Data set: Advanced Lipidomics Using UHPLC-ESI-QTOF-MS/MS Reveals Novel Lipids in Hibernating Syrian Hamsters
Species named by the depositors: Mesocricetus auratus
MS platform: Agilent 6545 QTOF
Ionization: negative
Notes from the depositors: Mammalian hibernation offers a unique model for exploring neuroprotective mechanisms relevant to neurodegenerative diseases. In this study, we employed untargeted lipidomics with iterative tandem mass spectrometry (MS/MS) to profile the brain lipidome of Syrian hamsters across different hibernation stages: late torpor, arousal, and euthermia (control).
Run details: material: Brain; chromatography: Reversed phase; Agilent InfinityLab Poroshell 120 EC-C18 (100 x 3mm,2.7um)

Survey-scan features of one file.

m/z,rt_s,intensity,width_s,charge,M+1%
289.0863,7,1.3e3,3,-,-
227.9427,9,4.3e2,11,-,-
339.2474,12,4.8e2,13,-,-
528.9655,13,4.3e2,3,-,-
465.3068,15,4.5e2,15,-,-
65.0015,15,5.2e2,15,-,-
187.0967,19,5.3e2,16,-,-
116.9285,20,5.1e2,27,-,-
593.0191,20,5.8e2,30,-,-
80.9627,20,4.3e2,4,-,-
110.0073,21,6.6e2,30,-,-
469.0061,22,4.3e2,7,-,-
89.0245,23,4.5e2,9,-,-
93.0456,25,6.3e2,4,-,-
253.0821,27,5.8e2,30,-,-
142.0198,27,4.7e2,9,-,-
226.9430,27,5.6e2,9,-,-
293.1769,27,4.6e2,8,-,-
983.9938,30,4.3e2,14,-,-
86.0068,30,5.8e2,13,-,-
180.9752,31,5.6e2,9,-,-
469.0059,31,4.6e2,11,-,-
204.9397,31,5.1e2,23,-,-
156.9425,31,4.7e2,9,-,-
389.2907,33,4.3e2,13,-,-
471.3345,34,6.4e2,27,-,-
226.9431,34,4.9e2,8,-,-
345.0150,35,5.3e2,7,-,-
84.0118,35,5.0e2,7,-,-
194.0815,35,4.3e2,4,-,-
158.9379,36,5.6e2,21,-,-
284.2668,37,4.9e2,12,-,-
176.9870,37,4.3e2,4,-,-
427.0171,37,4.3e2,12,-,-
176.9490,37,4.9e2,12,-,-
446.9623,39,4.8e2,7,-,-
269.2120,39,4.7e2,5,-,-
241.2168,40,5.6e2,16,-,-
227.2009,40,5.3e2,15,-,-
277.1838,40,8.5e2,3,-,-
